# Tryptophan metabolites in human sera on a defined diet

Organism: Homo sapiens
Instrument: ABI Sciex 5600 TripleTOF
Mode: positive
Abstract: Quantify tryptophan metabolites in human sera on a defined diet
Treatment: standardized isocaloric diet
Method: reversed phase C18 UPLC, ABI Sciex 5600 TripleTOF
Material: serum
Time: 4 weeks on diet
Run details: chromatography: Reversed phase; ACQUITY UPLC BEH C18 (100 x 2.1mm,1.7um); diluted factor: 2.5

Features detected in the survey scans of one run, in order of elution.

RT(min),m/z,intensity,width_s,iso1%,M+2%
15.76,371.861,8.4e1,14,-,-
15.76,298.315,7.4e1,21,-,-
15.79,223.192,3.5e2,9,-,-
15.79,393.133,3.4e2,9,-,-
15.79,493.174,2.4e2,14,-,-
15.79,300.179,1.5e2,14,-,-
15.79,475.695,8.5e1,25,-,-
15.79,319.299,6.3e1,16,-,-
15.83,255.261,1.6e2,18,-,-
15.87,297.276,6.1e2,12,-,-
15.87,341.308,5.7e2,14,-,-
15.87,337.276,1.9e2,18,-,-
15.87,489.884,1.7e2,21,-,-
15.87,301.177,1.4e2,21,-,-
15.87,115.974,8.8e1,78,-,-
15.87,344.235,7.9e1,21,-,-
15.95,488.368,3.7e2,9,-,-
15.95,335.164,3.5e2,117,25,-
15.95,424.324,3.3e2,115,-,-
15.95,399.309,2.7e2,18,-,-
15.95,297.312,2.7e2,41,-,-
15.95,349.225,2.0e2,131,-,-
15.95,313.184,1.6e2,16,-,-
15.95,345.319,1.4e2,30,-,-
15.95,291.263,8.5e1,18,-,-
15.99,485.379,4.6e2,9,-,-
15.99,441.350,4.3e2,18,38,-
15.99,425.297,3.3e2,7,-,-
15.99,267.299,2.4e2,21,-,-
15.99,450.422,1.8e2,34,-,-
15.99,445.423,1.6e2,23,-,-
15.99,275.194,1.5e2,46,-,-
15.99,468.367,1.4e2,18,-,-
15.99,464.403,1.3e2,11,-,-
15.99,253.243,1.1e2,11,-,-
15.99,307.296,1.1e2,14,-,-
15.99,421.378,1.1e2,18,-,-
15.99,393.383,1.1e2,30,-,-
15.99,242.311,9.5e1,41,-,-
15.99,417.295,8.3e1,21,-,-
